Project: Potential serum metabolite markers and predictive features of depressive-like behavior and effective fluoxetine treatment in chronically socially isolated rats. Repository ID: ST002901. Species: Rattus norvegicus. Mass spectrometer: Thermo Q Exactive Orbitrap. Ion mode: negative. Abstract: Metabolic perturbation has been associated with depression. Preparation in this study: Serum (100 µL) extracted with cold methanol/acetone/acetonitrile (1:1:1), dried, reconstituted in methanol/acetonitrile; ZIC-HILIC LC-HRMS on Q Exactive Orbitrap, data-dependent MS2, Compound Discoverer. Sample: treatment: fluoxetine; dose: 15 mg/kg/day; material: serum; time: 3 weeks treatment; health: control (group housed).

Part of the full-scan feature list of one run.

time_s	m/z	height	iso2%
121	247.028	9.6e4	-
121	274.039	8.5e4	-
121	236.096	7.8e4	-
121	160.843	4.4e4	-
121	162.840	4.0e4	-
121	164.837	2.0e4	-
125	235.046	4.0e5	-
125	514.284	2.3e5	-
125	173.083	7.9e4	-
125	175.026	6.2e4	-
125	172.956	5.6e4	-
125	325.004	4.4e4	-
125	201.998	4.3e4	-
125	385.187	4.0e4	-
125	480.278	2.5e4	-
128	250.072	3.7e5	-
128	249.088	1.2e5	-
128	320.117	7.6e4	-
128	387.203	5.9e4	-
128	116.073	5.6e4	-
128	653.302	5.4e4	-
128	158.083	3.9e4	-
131	527.297	2.8e5	-
131	582.328	1.8e5	-
131	158.902	7.9e4	-
131	309.007	5.3e4	-
131	187.062	5.1e4	-
131	146.967	3.8e4	-
131	114.938	2.8e4	-
131	107.051	2.6e4	-
131	182.875	2.6e4	-
135	216.982	1.7e5	-
135	190.036	1.5e5	-
135	361.150	5.8e4	-
135	333.155	4.9e4	-
138	287.096	2.6e5	-
138	171.013	2.2e5	-
138	96.961	1.7e5	-
138	193.018	4.8e4	-
138	222.045	3.8e4	-
138	309.137	3.1e4	-
138	319.122	2.0e4	-
141	73.030	5.6e5	-
141	515.304	2.5e5	-
141	478.317	2.2e5	-
141	387.185	1.5e5	-
141	89.047	1.3e5	-
141	144.031	9.7e4	-
141	190.052	9.5e4	-
141	248.060	7.5e4	-
141	174.078	6.8e4	-
141	99.046	6.3e4	-
141	162.024	3.9e4	-
141	113.001	2.4e4	-
141	88.013	2.1e4	-
145	135.046	4.1e5	-
145	91.004	3.3e5	-
145	134.896	2.9e5	-
145	276.018	1.7e5	-
145	165.041	1.5e5	-
145	89.002	1.2e5	-
145	188.950	1.2e5	-
145	197.809	1.1e5	-
145	101.025	1.0e5	-
145	119.051	9.7e4	-
145	195.811	8.6e4	-
145	376.179	8.3e4	-
145	203.038	8.0e4	-
145	136.893	7.8e4	-
145	209.067	6.3e4	-
145	385.091	5.1e4	-
145	462.286	4.9e4	-
145	135.896	4.2e4	-
145	157.013	3.4e4	-
145	305.106	3.1e4	-
145	515.267	3.0e4	-
145	201.039	2.6e4	-
145	152.073	2.5e4	-
145	141.021	2.1e4	-
145	196.062	2.1e4	-
145	200.057	1.8e4	-
148	217.018	3.9e5	-
148	215.104	3.8e5	-
148	116.052	3.6e5	-
148	251.059	3.5e5	-
148	491.228	2.0e5	-
148	238.969	2.0e5	-
148	363.075	1.6e5	-
148	202.073	1.6e5	-
148	349.002	1.5e5	-
148	259.130	1.4e5	-
148	108.047	9.6e4	-
148	288.000	6.3e4	-
148	239.060	5.8e4	-
148	135.056	1.4e4	-
148	189.950	1.2e4	-
151	253.018	4.8e5	-
151	189.999	9.5e4	-
151	249.007	9.3e4	-
151	179.039	6.9e4	-
151	98.026	4.1e4	-
151	223.065	2.6e4	-
151	198.041	1.7e4	-
151	246.098	1.5e4	-
155	635.453	3.6e5	-
155	102.021	1.6e5	-
155	670.417	1.6e5	-
155	633.437	5.1e4	-
155	493.244	4.9e4	-
155	223.058	4.8e4	-
155	698.449	4.8e4	-
155	148.992	4.3e4	-
155	393.119	3.1e4	-
155	262.987	2.7e4	-
155	154.997	2.2e4	-
158	233.013	2.5e5	-
158	229.018	7.8e4	-
158	540.336	7.8e4	-
158	218.013	6.7e4	-
158	645.396	5.2e4	-
158	395.007	4.3e4	-
158	445.208	4.2e4	-
158	356.153	2.2e4	-
161	256.065	4.8e5	-
161	290.063	3.3e5	-
161	265.041	2.8e5	-
161	345.101	2.6e5	-
161	605.406	1.8e5	-
161	315.083	1.5e5	-
161	204.088	1.1e5	-
161	111.021	9.6e4	-
161	538.320	6.8e4	-
161	125.026	4.8e4	-
161	184.062	4.4e4	-
161	135.031	4.0e4	-
161	160.008	3.6e4	-
165	103.041	4.8e5	-
165	642.386	4.4e5	9
165	142.052	4.4e5	-
165	64.379	3.3e5	-
165	745.421	3.1e5	-
165	80.966	1.2e5	-
165	105.020	9.9e4	-
165	159.031	8.1e4	-
165	205.036	7.1e4	-
165	554.316	6.3e4	-
165	389.218	6.2e4	-
165	203.020	5.4e4	-
165	130.931	4.9e4	-
165	150.999	4.1e4	-
165	309.101	4.0e4	-
165	61.987	3.1e4	-
165	290.034	2.2e4	-
165	289.075	1.9e4	-
165	62.985	1.8e4	-
168	137.037	4.8e5	-
168	243.064	4.3e5	-
168	189.058	4.0e5	-
168	577.374	3.8e5	-
168	587.335	2.2e5	-
168	400.050	2.1e5	-
168	503.084	1.7e5	-
168	202.073	1.6e5	-
168	177.041	1.6e5	-
168	168.067	1.5e5	-
168	174.078	1.5e5	-
168	145.052	1.4e5	-
168	245.061	1.3e5	-
168	614.355	1.3e5	-
168	234.062	1.3e5	-
168	124.078	1.2e5	-
168	203.057	1.2e5	-
168	188.062	9.0e4	-
168	717.390	7.8e4	-
168	271.130	6.2e4	-
168	158.047	4.2e4	-
168	233.103	3.8e4	-
168	231.088	3.5e4	-
168	181.018	3.4e4	-
168	119.026	3.2e4	-
168	306.995	3.1e4	-
168	173.083	2.5e4	-
168	232.083	2.0e4	-
168	191.093	1.6e4	-
168	116.922	1.3e4	-
171	564.079	2.5e5	-
171	806.416	1.8e5	-
171	253.093	1.7e5	-
171	161.023	1.4e5	-
171	778.385	1.3e5	-
171	549.343	1.1e5	-
171	89.035	7.5e4	-
171	244.046	3.4e4	-
171	144.068	3.2e4	-
171	172.041	2.3e4	-
171	120.047	2.3e4	-
171	144.961	2.0e4	-
171	188.987	1.6e4	-
175	119.051	5.2e5	-
175	86.000	3.4e5	-
